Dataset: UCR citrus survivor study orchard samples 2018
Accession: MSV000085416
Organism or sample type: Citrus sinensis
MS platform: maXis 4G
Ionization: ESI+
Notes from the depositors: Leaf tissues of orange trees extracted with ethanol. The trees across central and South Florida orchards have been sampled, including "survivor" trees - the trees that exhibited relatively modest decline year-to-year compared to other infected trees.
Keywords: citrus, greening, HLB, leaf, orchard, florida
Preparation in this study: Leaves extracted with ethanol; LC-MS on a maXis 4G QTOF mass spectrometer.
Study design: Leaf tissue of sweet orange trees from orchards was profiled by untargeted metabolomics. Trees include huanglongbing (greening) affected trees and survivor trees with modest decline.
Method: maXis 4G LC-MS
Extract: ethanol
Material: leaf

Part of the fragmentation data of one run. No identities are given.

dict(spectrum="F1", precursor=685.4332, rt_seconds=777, ions=[(121.0806, 170), (123.0452, 289), (137.0588, 194), (159.9998, 199), (165.1223, 151), (181.0834, 289), (193.0810, 185), (226.9662, 166), (233.0854, 147), (237.1095, 185), (278.0116, 156), (304.0642, 223), (311.0514, 175), (329.1612, 256), (349.1493, 147), (353.1544, 147), (354.2076, 227), (435.8250, 151), (445.3452, 151), (459.0353, 237), (469.2018, 151), (518.2710, 194), (540.4051, 156), (546.9847, 161), (619.6135, 166), (629.4518, 151), (683.3547, 161), (685.4389, 999)])

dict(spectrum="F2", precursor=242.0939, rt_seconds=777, ions=[(115.0566, 134), (129.0722, 175), (131.0471, 476), (132.0500, 138), (132.9682, 76), (145.0685, 76), (153.0749, 74), (154.0788, 93), (155.0832, 295), (156.0880, 84), (159.0437, 222), (161.0562, 124), (168.9612, 80), (173.0595, 264), (173.0989, 78), (175.0405, 344), (177.0534, 91), (185.0577, 167), (187.0384, 418), (188.0638, 76), (189.0559, 999), (190.0580, 109), (201.0544, 377), (202.0664, 128), (211.0776, 105), (224.1075, 76), (227.0703, 194), (228.0401, 165)])

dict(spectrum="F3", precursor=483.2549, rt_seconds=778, ions=[(123.0416, 416), (137.0565, 217), (145.0256, 129), (156.9876, 129), (177.0915, 136), (179.1131, 192), (181.8170, 133), (192.9959, 133), (195.0940, 251), (205.0827, 129), (211.0984, 234), (237.1158, 395), (243.1764, 161), (251.0672, 175), (252.0805, 133), (259.0932, 192), (262.0029, 136), (271.1162, 143), (295.1524, 203), (312.1188, 168), (316.1897, 157), (411.1934, 140), (425.2488, 133), (441.3204, 143), (481.2046, 196), (481.2539, 269), (481.2979, 185), (483.2550, 999)])

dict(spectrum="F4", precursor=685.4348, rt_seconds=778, ions=[(99.0442, 109), (101.0227, 99), (123.0418, 247), (153.0533, 107), (158.9588, 104), (162.0594, 94), (174.9926, 86), (181.0816, 99), (208.8885, 102), (223.1024, 97), (235.9226, 99), (245.0837, 92), (295.1516, 114), (299.0602, 119), (312.1646, 86), (333.9276, 102), (349.0066, 125), (351.1787, 104), (352.8011, 97), (355.2752, 109), (365.2336, 127), (518.2548, 92), (547.3355, 89), (627.6006, 92), (683.3389, 226), (683.4415, 92), (683.5327, 92), (685.4352, 999)])

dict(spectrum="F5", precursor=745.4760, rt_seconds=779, ions=[(80.9488, 92), (99.0791, 92), (148.9809, 95), (170.9845, 246), (181.0461, 90), (181.0846, 99), (193.0848, 123), (211.0092, 145), (261.2146, 88), (323.1348, 99), (325.2128, 97), (325.2537, 97), (334.8675, 101), (353.1538, 110), (373.2706, 97), (385.1779, 92), (397.1908, 103), (399.2160, 106), (443.2481, 119), (465.2167, 114), (467.2420, 150), (468.2552, 106), (491.2426, 95), (557.5241, 97), (629.5367, 106), (743.3883, 117), (743.4744, 88), (745.4826, 999)])

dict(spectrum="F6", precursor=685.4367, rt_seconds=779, ions=[(95.0489, 130), (123.0407, 107), (137.1339, 110), (195.0978, 124), (207.0603, 127), (211.0842, 195), (220.9841, 99), (228.1250, 102), (231.1415, 102), (237.1098, 155), (261.1866, 141), (296.1572, 104), (315.0638, 119), (326.1256, 164), (341.1467, 102), (344.1746, 116), (383.2024, 121), (385.1849, 124), (396.1867, 130), (407.2405, 113), (422.0344, 147), (471.2292, 110), (558.3390, 110), (611.4017, 121), (613.6866, 119), (682.3672, 135), (683.3829, 147), (685.4333, 999)])

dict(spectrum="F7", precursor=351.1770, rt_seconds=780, ions=[(121.0624, 97), (123.0414, 129), (137.1361, 79), (156.0004, 90), (161.0972, 90), (161.9704, 79), (181.0822, 120), (186.9890, 90), (191.0999, 81), (193.0871, 84), (207.0642, 102), (209.0769, 108), (212.0946, 79), (213.0524, 99), (227.0486, 90), (237.1888, 88), (259.0572, 108), (261.1840, 111), (263.1424, 97), (278.0601, 113), (293.1445, 86), (293.1761, 163), (296.9907, 108), (333.2172, 93), (349.1434, 662), (349.1895, 430), (349.2611, 81), (351.1787, 999)])

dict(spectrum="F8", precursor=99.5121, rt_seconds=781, ions=[(78.9985, 247), (88.0037, 617), (89.0043, 114), (97.0091, 999), (97.9892, 99), (98.0071, 533)])

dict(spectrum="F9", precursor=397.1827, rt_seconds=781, ions=[(80.0223, 195), (90.9764, 150), (125.0198, 150), (153.0500, 200), (177.0921, 490), (181.0860, 159), (191.0639, 154), (192.9964, 200), (196.0760, 173), (207.0925, 281), (209.0806, 241), (211.0892, 159), (221.1577, 204), (231.0278, 154), (268.1317, 186), (277.1778, 191), (281.1041, 159), (309.1428, 159), (313.9768, 223), (337.1694, 200), (339.1452, 182), (353.1035, 168), (354.9890, 218), (374.9476, 168), (374.9717, 154), (395.1670, 513), (395.2093, 999), (397.1847, 599)])

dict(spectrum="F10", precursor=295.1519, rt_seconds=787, ions=[(80.9490, 94), (123.0418, 136), (125.0206, 58), (145.0513, 68), (153.0904, 42), (158.9612, 61), (165.0866, 58), (169.0970, 56), (175.0371, 61), (177.1003, 66), (179.1058, 98), (180.0679, 44), (193.0848, 47), (195.0970, 114), (212.0711, 59), (212.9918, 56), (213.0559, 31), (223.0994, 40), (227.0366, 31), (235.1347, 96), (237.1103, 290), (238.0409, 51), (247.0897, 61), (253.0672, 37), (291.8664, 47), (293.1008, 66), (293.1410, 49), (295.1544, 999)])

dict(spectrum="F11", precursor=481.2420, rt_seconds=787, ions=[(95.0482, 199), (107.9675, 172), (111.1136, 199), (123.0818, 168), (139.1104, 172), (153.1646, 199), (181.0473, 287), (181.0819, 195), (193.0472, 159), (202.1020, 164), (209.0808, 398), (223.0370, 159), (237.1464, 159), (251.0712, 999), (253.1043, 225), (267.1080, 159), (269.0778, 345), (281.1046, 203), (291.1492, 155), (345.2429, 230), (442.9886, 164), (459.2297, 168), (460.9589, 164), (479.2271, 416), (479.2557, 314), (479.3035, 164), (479.3364, 230), (481.2415, 592)])

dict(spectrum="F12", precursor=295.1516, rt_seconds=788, ions=[(80.9488, 136), (90.9768, 193), (117.9583, 68), (123.0413, 240), (138.0670, 122), (147.1180, 175), (158.9618, 147), (159.0465, 143), (160.0402, 115), (165.0909, 183), (179.0637, 269), (179.1049, 90), (179.1293, 86), (195.1010, 93), (195.1755, 125), (213.0556, 172), (214.1659, 47), (215.0251, 107), (226.9536, 150), (228.0645, 64), (237.1147, 458), (239.1203, 57), (248.1760, 97), (257.2605, 79), (272.9866, 104), (293.1370, 269), (295.1542, 999)])

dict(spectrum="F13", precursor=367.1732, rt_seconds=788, ions=[(83.0860, 380), (123.0412, 265), (137.0580, 883), (151.1514, 285), (158.9650, 217), (179.0700, 666), (184.8919, 285), (185.0800, 245), (194.0962, 319), (209.0823, 299), (220.1087, 272), (227.0848, 245), (233.1241, 360), (237.1120, 999), (249.1121, 258), (267.1206, 285), (275.1626, 245), (293.1379, 428), (304.7219, 252), (311.2904, 238), (319.1855, 231), (335.0272, 211), (338.0996, 258), (349.1587, 279), (352.1619, 347), (365.1026, 224), (365.1819, 979), (365.2508, 231)])

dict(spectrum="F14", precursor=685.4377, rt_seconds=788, ions=[(106.8625, 83), (137.0549, 129), (183.0086, 67), (183.0654, 81), (190.8608, 71), (191.1430, 69), (197.0755, 75), (211.9811, 75), (216.9960, 73), (221.1191, 67), (251.1302, 71), (301.1248, 77), (311.1567, 67), (311.2991, 79), (318.7992, 67), (320.1903, 67), (372.9258, 114), (375.1674, 69), (383.2069, 81), (385.1665, 89), (423.2343, 69), (560.2817, 69), (563.5030, 77), (682.5405, 94), (683.3408, 110), (683.3802, 121), (683.5542, 192), (685.4401, 999)])

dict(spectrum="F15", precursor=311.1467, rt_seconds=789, ions=[(88.0738, 90), (93.0320, 124), (95.0523, 136), (123.0410, 366), (125.0508, 85), (128.1072, 88), (137.0543, 147), (138.0616, 90), (145.0318, 95), (147.1225, 82), (158.9661, 103), (177.1290, 103), (181.0845, 144), (182.0844, 131), (184.8938, 118), (193.0825, 124), (202.1008, 85), (224.9741, 180), (237.1103, 88), (238.1208, 85), (243.0628, 103), (251.0712, 175), (251.1310, 90), (253.1386, 147), (258.0912, 175), (309.1317, 487), (309.1741, 193), (311.1490, 999)])

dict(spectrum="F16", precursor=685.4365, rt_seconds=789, ions=[(99.0451, 54), (112.0815, 47), (123.0443, 59), (153.0610, 45), (193.0813, 55), (219.1025, 42), (237.1117, 80), (242.0181, 52), (261.1487, 42), (263.2022, 65), (263.8064, 55), (277.1535, 46), (289.1561, 61), (311.1482, 95), (341.1520, 70), (344.9001, 50), (369.1827, 46), (435.2220, 47), (518.2739, 47), (538.7853, 45), (557.5106, 42), (563.5020, 45), (567.2678, 44), (669.8092, 42), (682.3456, 44), (683.3075, 42), (683.3539, 52), (685.4374, 999)])

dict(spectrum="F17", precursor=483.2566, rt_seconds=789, ions=[(121.0623, 109), (123.0397, 265), (151.0698, 103), (153.0993, 109), (154.1396, 106), (178.0908, 141), (179.0651, 183), (195.0876, 168), (197.0762, 280), (207.1015, 168), (212.1660, 103), (223.0943, 212), (230.0937, 124), (237.0801, 100), (243.0993, 197), (281.1472, 118), (283.1208, 153), (296.1533, 144), (297.1219, 141), (321.2620, 118), (351.1716, 103), (387.2885, 100), (395.2460, 147), (481.0232, 141), (481.1973, 130), (481.2403, 999), (481.3094, 103), (483.2578, 463)])

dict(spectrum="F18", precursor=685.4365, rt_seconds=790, ions=[(121.1056, 159), (123.0336, 115), (124.9397, 84), (163.9090, 86), (183.0547, 77), (195.0989, 82), (197.0772, 106), (207.1002, 80), (213.1085, 82), (221.1090, 77), (245.0754, 93), (253.1055, 104), (295.1461, 117), (311.1424, 153), (319.3019, 91), (327.1646, 84), (363.1847, 91), (404.1673, 80), (439.1645, 168), (455.9664, 91), (459.0779, 82), (490.9373, 93), (498.3835, 80), (555.4889, 97), (682.3589, 104), (683.3109, 161), (683.6268, 146), (685.4390, 999)])

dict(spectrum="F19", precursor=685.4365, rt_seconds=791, ions=[(123.0391, 62), (135.0838, 75), (137.1326, 62), (169.0858, 64), (173.0199, 91), (209.0814, 157), (211.0973, 84), (217.0350, 73), (250.1032, 95), (269.8330, 70), (278.1495, 68), (293.1228, 60), (295.1239, 62), (318.7922, 75), (326.1746, 66), (328.0750, 68), (355.1520, 115), (373.1978, 73), (381.1878, 70), (385.1776, 60), (482.7926, 80), (493.0894, 60), (508.5141, 70), (533.3546, 62), (683.2924, 90), (683.3375, 71), (683.5627, 70), (685.4347, 999)])

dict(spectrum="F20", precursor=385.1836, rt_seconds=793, ions=[(80.9473, 46), (93.0307, 40), (95.0503, 42), (121.0624, 60), (123.0412, 309), (137.0575, 323), (138.0622, 50), (169.0483, 42), (177.0870, 64), (179.0693, 74), (179.1033, 82), (181.0825, 110), (183.0643, 122), (193.0844, 68), (195.1009, 61), (197.0794, 198), (211.0933, 41), (223.0899, 51), (237.1117, 169), (253.1049, 143), (255.1213, 421), (295.1514, 88), (311.1479, 109), (338.3431, 77), (383.1697, 470), (383.2049, 383), (383.3203, 42), (385.1850, 999)])

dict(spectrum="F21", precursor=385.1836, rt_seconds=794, ions=[(81.0321, 304), (107.0871, 187), (121.0617, 449), (123.0440, 919), (137.0600, 999), (139.0748, 294), (164.0872, 198), (169.0485, 454), (179.0746, 203), (179.1030, 385), (181.0790, 294), (183.0653, 363), (196.9772, 251), (197.0789, 475), (197.1145, 192), (212.1126, 203), (218.1154, 262), (225.0736, 198), (237.1102, 465), (251.0852, 219), (253.1045, 310), (268.1628, 240), (295.1550, 406), (297.1653, 198), (353.1965, 219), (374.1011, 262), (383.1744, 475), (383.2359, 449)])

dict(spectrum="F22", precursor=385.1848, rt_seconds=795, ions=[(100.0740, 133), (123.0421, 677), (137.0574, 491), (139.1118, 112), (143.0589, 126), (175.0402, 189), (179.0697, 140), (179.1033, 263), (180.1180, 116), (181.0877, 263), (183.0599, 123), (209.0807, 151), (237.1069, 210), (253.1076, 133), (255.1206, 116), (256.1197, 137), (273.1000, 137), (295.1450, 133), (297.1617, 200), (309.1321, 172), (311.1439, 196), (351.1524, 116), (366.1524, 119), (383.1698, 529), (383.2095, 224), (383.2386, 294), (383.3195, 231), (385.1866, 999)])

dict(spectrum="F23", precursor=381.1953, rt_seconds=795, ions=[(82.9480, 100), (85.0656, 128), (107.0461, 97), (124.0855, 97), (137.0582, 264), (175.0378, 111), (175.0744, 136), (181.0855, 217), (182.0893, 128), (209.0819, 250), (231.0647, 114), (237.1072, 131), (237.1271, 97), (253.1052, 153), (254.0844, 106), (257.0825, 237), (265.0970, 114), (271.0969, 281), (305.1589, 122), (313.1437, 999), (314.1330, 95), (314.1538, 109), (321.1687, 225), (364.0081, 131), (379.1743, 306), (379.2386, 259), (379.2766, 175), (381.1928, 877)])

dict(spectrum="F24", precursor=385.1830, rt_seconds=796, ions=[(123.0447, 327), (137.0565, 445), (164.0834, 150), (167.0716, 77), (169.0435, 79), (171.0200, 75), (179.0729, 102), (193.0049, 102), (193.0802, 79), (195.0621, 81), (197.0771, 127), (215.0261, 129), (223.0925, 81), (237.1153, 160), (253.1100, 112), (281.1448, 73), (295.1512, 206), (311.1462, 87), (314.1537, 90), (321.3235, 125), (325.1565, 117), (327.1656, 158), (338.3402, 106), (343.1022, 73), (345.2339, 108), (383.1752, 308), (383.2114, 304), (385.1857, 999)])

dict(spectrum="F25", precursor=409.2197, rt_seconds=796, ions=[(87.9337, 208), (109.0975, 158), (137.0590, 187), (139.0357, 225), (163.0698, 183), (177.0905, 225), (183.0616, 166), (201.1238, 225), (207.0943, 308), (208.2150, 191), (209.0811, 221), (219.1031, 287), (223.0940, 887), (233.1532, 166), (237.1065, 262), (237.1418, 179), (249.1112, 171), (266.1138, 212), (289.1284, 179), (335.2233, 258), (350.1641, 166), (353.1567, 191), (386.0229, 166), (392.2145, 187), (407.2042, 682), (407.2437, 408), (407.2836, 208), (409.2250, 999)])

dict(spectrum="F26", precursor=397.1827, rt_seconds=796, ions=[(121.0597, 213), (123.0304, 234), (133.9738, 227), (137.0556, 864), (139.9881, 255), (150.0647, 220), (158.9679, 262), (166.0470, 248), (177.0938, 248), (185.0771, 198), (201.0481, 227), (207.0967, 390), (209.0774, 545), (215.1255, 227), (221.1160, 213), (226.9308, 234), (241.1457, 234), (255.1536, 276), (271.0738, 241), (271.0895, 220), (321.0625, 234), (330.1614, 283), (337.1662, 439), (338.1723, 305), (359.2229, 241), (395.1622, 999), (395.2496, 397), (395.3005, 383)])

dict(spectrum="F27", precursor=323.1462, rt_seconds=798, ions=[(111.0062, 80), (115.9679, 80), (125.0629, 83), (133.9910, 95), (134.0610, 89), (156.9504, 85), (161.1290, 97), (169.0448, 83), (181.0813, 78), (184.8871, 95), (187.0617, 91), (193.0806, 93), (197.0576, 87), (210.8887, 102), (211.0982, 78), (213.0530, 142), (219.1717, 80), (237.1114, 138), (241.0522, 112), (243.0572, 78), (256.0244, 106), (261.8957, 140), (265.1010, 140), (279.9045, 85), (281.0793, 311), (321.1215, 85), (321.1620, 106), (323.1494, 999)])

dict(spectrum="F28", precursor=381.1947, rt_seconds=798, ions=[(110.9402, 105), (123.0419, 278), (138.0575, 150), (149.0182, 108), (165.0475, 105), (173.0133, 108), (173.0967, 105), (187.0927, 139), (193.0842, 119), (194.1019, 139), (207.0959, 108), (209.0778, 133), (235.1237, 184), (240.0822, 116), (251.1268, 125), (255.1122, 111), (257.0823, 233), (271.0942, 179), (309.1687, 145), (313.1457, 999), (314.1445, 301), (314.2374, 136), (318.2958, 142), (325.1484, 133), (335.1430, 116), (379.1714, 652), (379.2012, 355), (379.2527, 272)])

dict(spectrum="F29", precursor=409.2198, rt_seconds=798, ions=[(75.0243, 150), (80.9462, 193), (123.0425, 261), (137.1008, 167), (154.0438, 159), (165.0456, 163), (165.0849, 180), (181.0790, 201), (193.0874, 669), (203.0993, 146), (205.0869, 163), (217.0792, 159), (223.0965, 189), (237.1140, 300), (246.0904, 163), (264.1241, 150), (279.1647, 227), (284.9869, 189), (319.1927, 150), (335.1928, 189), (341.1539, 141), (361.9788, 184), (391.1927, 189), (392.9066, 159), (407.0982, 163), (407.2079, 454), (407.2989, 206), (409.2198, 999)])

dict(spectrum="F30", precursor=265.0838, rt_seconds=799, ions=[(80.9491, 999), (90.9777, 383), (109.0998, 441), (113.8522, 465), (135.1167, 372), (137.0638, 302), (152.0551, 348), (153.0484, 313), (155.9957, 279), (169.0469, 430), (175.0356, 441), (191.0677, 395), (196.1164, 302), (221.1126, 372), (231.0346, 372), (241.0523, 232), (242.9715, 290), (248.0897, 313), (263.1261, 964), (263.1526, 337)])

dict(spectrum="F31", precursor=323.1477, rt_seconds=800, ions=[(179.0708, 65), (193.0858, 109), (213.0527, 65), (215.8866, 66), (217.0440, 68), (235.1333, 151), (241.0502, 69), (243.8858, 79), (248.0182, 68), (249.1099, 75), (249.1607, 71), (251.1263, 107), (253.1388, 76), (255.0631, 84), (261.1181, 78), (263.1284, 118), (277.1970, 68), (281.0817, 702), (282.0953, 84), (283.0850, 75), (287.1966, 71), (297.1153, 110), (299.8965, 62), (310.2227, 62), (321.1292, 206), (321.1719, 198), (321.2086, 66), (323.1464, 999)])

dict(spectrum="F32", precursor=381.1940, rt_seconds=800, ions=[(97.1008, 73), (111.0307, 47), (123.0432, 52), (137.0427, 54), (167.0285, 76), (191.0634, 76), (193.0810, 64), (195.1060, 124), (207.1002, 55), (209.0598, 73), (211.0686, 49), (215.0699, 54), (229.0878, 49), (237.1108, 95), (251.1720, 51), (255.1217, 76), (257.0865, 208), (267.0672, 58), (313.1436, 999), (314.1571, 80), (316.8699, 48), (319.2102, 48), (339.0801, 55), (379.1381, 64), (379.1753, 304), (379.2006, 189), (379.2477, 80), (381.1932, 385)])

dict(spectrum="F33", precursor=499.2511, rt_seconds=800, ions=[(95.0846, 162), (121.0643, 198), (123.0407, 376), (137.0561, 461), (181.0810, 243), (183.0364, 170), (216.9333, 198), (237.1105, 392), (253.1046, 295), (265.9810, 166), (266.1350, 174), (291.1564, 202), (296.1595, 267), (297.1564, 186), (311.1470, 222), (327.1461, 222), (337.1990, 166), (365.1872, 251), (367.1711, 162), (386.2057, 194), (407.0963, 162), (441.2119, 162), (457.2628, 170), (489.8431, 182), (496.2516, 235), (497.2318, 971), (497.2715, 939), (499.2549, 999)])

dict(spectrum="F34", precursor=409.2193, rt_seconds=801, ions=[(100.0463, 121), (135.9661, 118), (137.0575, 111), (166.1012, 156), (169.0509, 121), (175.0350, 115), (183.0607, 111), (207.1072, 121), (209.0806, 255), (221.1168, 175), (235.1302, 165), (237.1154, 188), (239.0788, 134), (261.1508, 121), (279.1678, 130), (283.1212, 134), (293.1352, 181), (295.1532, 162), (303.8405, 121), (305.0452, 150), (309.1023, 127), (337.1611, 134), (347.2943, 118), (365.1977, 130), (407.2028, 999), (407.2417, 258), (407.2888, 130), (409.2173, 942)])

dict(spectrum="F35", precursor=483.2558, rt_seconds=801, ions=[(115.0766, 168), (121.9985, 142), (123.0397, 225), (137.0605, 232), (138.0577, 225), (161.0586, 168), (165.0449, 180), (177.0909, 195), (181.0847, 411), (183.0611, 150), (184.0423, 165), (209.0802, 266), (219.1320, 150), (223.0945, 337), (229.0826, 254), (237.1106, 513), (239.0908, 176), (243.0968, 183), (254.0802, 240), (312.1513, 251), (343.8902, 146), (440.3142, 213), (441.3306, 165), (480.3002, 150), (481.2133, 404), (481.2411, 808), (481.3427, 225), (483.2582, 999)])

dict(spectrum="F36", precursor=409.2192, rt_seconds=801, ions=[(97.1016, 272), (148.9521, 281), (155.0760, 330), (164.8834, 314), (179.0730, 330), (181.0849, 999), (183.0316, 363), (191.0985, 281), (193.0821, 528), (195.0911, 272), (206.0881, 256), (237.1121, 363), (249.1104, 528), (255.1254, 272), (267.1106, 355), (291.1518, 272), (306.9709, 347), (307.2042, 272), (311.1140, 264), (328.9631, 322), (337.1747, 272), (339.0680, 322), (339.1623, 388), (347.2947, 264), (351.1478, 338), (354.1288, 264), (370.8884, 272), (407.2030, 875)])

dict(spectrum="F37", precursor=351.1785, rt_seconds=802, ions=[(123.0408, 219), (130.9676, 111), (138.0589, 169), (153.0985, 132), (175.9776, 118), (179.0649, 223), (179.1057, 125), (196.9777, 115), (226.0041, 108), (229.0852, 118), (231.0448, 118), (233.0774, 165), (233.1145, 304), (235.0893, 101), (235.1279, 169), (277.1112, 111), (281.1409, 132), (289.0059, 108), (290.0242, 111), (291.1663, 125), (292.1216, 108), (293.1401, 277), (293.2950, 122), (309.1511, 115), (348.0208, 105), (349.1424, 736), (349.1876, 513), (351.1739, 999)])

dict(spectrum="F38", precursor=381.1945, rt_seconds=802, ions=[(120.9884, 82), (121.0644, 82), (123.0425, 197), (124.0344, 85), (125.0241, 87), (126.0522, 91), (181.0890, 185), (191.1046, 80), (197.0884, 107), (201.0415, 78), (203.0310, 89), (215.0332, 105), (237.1112, 105), (249.1067, 101), (251.0253, 91), (253.1004, 149), (256.1373, 87), (257.0825, 361), (259.0735, 87), (284.1088, 101), (293.1718, 117), (313.1145, 78), (313.1460, 999), (314.1520, 402), (340.1196, 78), (379.1749, 117), (379.2496, 229), (381.1909, 718)])

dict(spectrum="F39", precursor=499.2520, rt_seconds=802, ions=[(79.0378, 124), (81.0674, 116), (107.9660, 149), (111.0557, 120), (121.0597, 258), (123.0429, 705), (137.0924, 149), (190.8976, 120), (193.0796, 229), (195.1043, 251), (207.1031, 124), (211.0989, 127), (223.0942, 160), (235.1240, 138), (237.1073, 385), (251.1321, 149), (259.0980, 178), (267.1197, 316), (270.1406, 124), (271.0662, 142), (295.1612, 193), (309.1686, 131), (353.1875, 149), (365.7845, 164), (411.1590, 116), (437.2459, 127), (497.0874, 116), (497.2361, 999)])

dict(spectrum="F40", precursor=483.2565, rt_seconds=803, ions=[(123.0415, 464), (169.0471, 148), (194.9936, 148), (197.0751, 188), (209.0755, 480), (219.1019, 168), (221.1140, 232), (222.1156, 184), (223.1020, 220), (235.0945, 284), (241.0725, 188), (251.0501, 176), (252.0743, 228), (252.9777, 144), (253.1497, 188), (259.0786, 156), (265.1483, 168), (269.1440, 156), (278.9455, 152), (295.1483, 248), (322.1381, 144), (346.2375, 164), (349.2008, 212), (451.1624, 192), (480.2563, 196), (481.2090, 324), (481.2513, 675), (483.2529, 999)])

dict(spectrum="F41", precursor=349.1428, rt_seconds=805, ions=[(121.0631, 71), (139.0748, 80), (145.0215, 51), (168.0699, 55), (179.0686, 80), (182.8983, 50), (191.0692, 76), (195.1037, 62), (195.1277, 64), (207.1025, 96), (237.9524, 46), (245.0311, 64), (245.0766, 103), (263.2018, 59), (264.8358, 46), (274.1349, 46), (275.0848, 67), (275.1294, 53), (280.8954, 44), (291.1135, 121), (291.2009, 53), (293.1370, 76), (313.7844, 44), (330.2481, 76), (347.1341, 106), (347.1762, 119), (347.2475, 224), (349.1380, 999)])

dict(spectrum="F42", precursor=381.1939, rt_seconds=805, ions=[(111.1206, 81), (123.0422, 171), (137.0570, 102), (146.0786, 89), (165.0931, 118), (179.0648, 95), (191.0971, 83), (209.0773, 114), (210.0871, 108), (214.0636, 122), (215.0709, 83), (216.1103, 97), (223.0921, 87), (229.0859, 104), (253.1020, 100), (257.0838, 170), (265.0942, 99), (279.1283, 97), (307.1451, 87), (311.1562, 120), (313.1446, 843), (314.1460, 211), (320.2270, 87), (336.1623, 81), (361.1211, 91), (379.1785, 110), (379.2408, 150), (381.1943, 999)])

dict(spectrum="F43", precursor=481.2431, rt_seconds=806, ions=[(123.0412, 999), (156.9965, 199), (163.0752, 308), (179.0630, 244), (194.0851, 219), (203.0929, 209), (212.0954, 204), (223.0889, 288), (223.1297, 273), (237.1119, 611), (251.0693, 676), (252.0759, 194), (253.1414, 338), (267.1141, 194), (269.0778, 333), (295.1470, 204), (351.1934, 189), (353.1379, 383), (353.2022, 298), (392.2337, 204), (429.0839, 209), (431.0189, 209), (463.2799, 244), (478.2819, 229), (479.2191, 790), (479.2614, 288), (479.2929, 194), (481.2489, 318)])

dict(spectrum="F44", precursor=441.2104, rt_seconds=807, ions=[(107.0858, 159), (122.0649, 163), (123.0422, 635), (137.0583, 511), (177.0887, 267), (181.0835, 159), (183.0579, 182), (193.0818, 263), (195.1021, 275), (237.1116, 577), (238.1163, 182), (245.0924, 170), (249.1093, 159), (251.1260, 159), (255.1150, 174), (265.1557, 163), (271.0546, 159), (282.0798, 194), (290.9745, 182), (295.1480, 244), (325.1603, 228), (333.2310, 159), (353.1986, 228), (439.1551, 190), (439.2002, 461), (439.2358, 739), (439.2993, 159), (441.2087, 999)])

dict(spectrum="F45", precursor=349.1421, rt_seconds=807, ions=[(101.0593, 100), (109.0253, 92), (113.0579, 110), (123.0411, 139), (179.0659, 100), (179.1037, 92), (181.0519, 77), (191.0632, 90), (209.0996, 90), (210.1199, 85), (215.0620, 113), (233.1162, 82), (235.1002, 118), (254.2124, 77), (260.1366, 103), (263.1800, 105), (283.1599, 98), (290.1397, 85), (293.1359, 85), (303.1945, 77), (304.9940, 77), (311.0260, 82), (316.1793, 121), (333.1985, 100), (347.1855, 177), (347.2231, 103), (347.2547, 272), (349.1462, 999)])

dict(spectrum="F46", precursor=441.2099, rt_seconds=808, ions=[(90.9808, 100), (97.1032, 128), (102.0642, 103), (115.0388, 128), (121.0632, 183), (123.0427, 511), (137.0584, 133), (151.0783, 144), (162.1372, 114), (177.0923, 258), (179.0726, 111), (182.0883, 130), (209.0806, 155), (223.0973, 191), (229.0829, 108), (237.1106, 230), (238.1115, 142), (267.1119, 125), (281.1433, 166), (309.1348, 108), (311.1541, 205), (314.1318, 111), (327.1362, 105), (347.1817, 117), (365.1541, 111), (439.1976, 408), (439.2373, 352), (441.2133, 999)])

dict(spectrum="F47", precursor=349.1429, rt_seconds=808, ions=[(82.0329, 85), (123.0787, 91), (138.0626, 79), (163.1470, 136), (179.0702, 85), (181.0866, 79), (193.0897, 121), (205.1115, 109), (215.0193, 106), (221.0742, 91), (238.9137, 73), (245.0821, 100), (247.0897, 82), (251.0867, 82), (272.9442, 97), (275.1689, 79), (277.1430, 88), (278.1259, 85), (289.1522, 100), (301.1630, 106), (304.1441, 106), (306.8832, 136), (308.1497, 100), (328.7014, 109), (333.2072, 88), (338.7763, 103), (347.1941, 209), (349.1478, 999)])

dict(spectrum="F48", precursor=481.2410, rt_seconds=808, ions=[(123.0391, 205), (137.0559, 368), (157.0859, 222), (181.0804, 228), (189.0616, 280), (197.0717, 240), (223.0928, 450), (235.1329, 374), (237.1099, 391), (242.8545, 269), (251.0652, 538), (253.1477, 304), (259.1803, 205), (259.7769, 210), (278.8065, 216), (284.8157, 216), (291.2254, 210), (295.1472, 269), (311.1434, 315), (332.1307, 280), (367.8365, 210), (371.8066, 269), (379.2323, 228), (399.7777, 280), (462.1005, 245), (479.2145, 543), (479.2415, 678), (481.2377, 999)])

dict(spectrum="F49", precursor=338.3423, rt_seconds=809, ions=[(80.9479, 94), (81.0708, 85), (83.0868, 173), (95.0859, 111), (97.0641, 167), (114.0964, 94), (124.0836, 119), (143.0718, 99), (143.9528, 114), (151.0741, 94), (164.0822, 116), (166.1302, 139), (210.0723, 99), (211.0939, 102), (212.2065, 173), (217.1196, 111), (222.1180, 114), (247.2409, 136), (249.0788, 125), (259.1039, 99), (264.1620, 99), (277.1834, 94), (279.1252, 99), (280.2065, 105), (282.2882, 153), (294.1086, 99), (321.3128, 241), (338.3448, 999)])

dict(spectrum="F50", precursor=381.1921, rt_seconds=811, ions=[(121.0630, 252), (123.0405, 420), (123.0808, 177), (163.0715, 168), (177.0893, 126), (181.0839, 159), (195.0594, 216), (195.1291, 123), (197.0849, 204), (197.1103, 111), (209.0895, 225), (211.0983, 162), (229.0476, 180), (241.1057, 126), (257.0848, 273), (267.1183, 126), (271.1136, 126), (293.1543, 114), (297.1080, 108), (313.1454, 714), (314.1485, 240), (319.1471, 123), (321.1649, 174), (323.1533, 192), (379.1789, 201), (379.2087, 306), (379.2343, 177), (381.1907, 999)])

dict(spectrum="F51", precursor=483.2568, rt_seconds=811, ions=[(123.0406, 196), (130.0478, 120), (134.0303, 108), (137.0548, 144), (153.0959, 161), (161.1058, 132), (177.0898, 351), (178.8834, 105), (189.0596, 226), (201.0544, 138), (209.0827, 117), (211.0441, 105), (237.1130, 135), (239.1248, 149), (245.0754, 114), (249.1205, 155), (250.0794, 114), (252.9793, 120), (267.1156, 138), (280.1540, 144), (293.1819, 132), (295.1473, 205), (305.2532, 111), (349.1686, 129), (481.2381, 999), (481.2810, 272), (481.3548, 114), (483.2583, 565)])
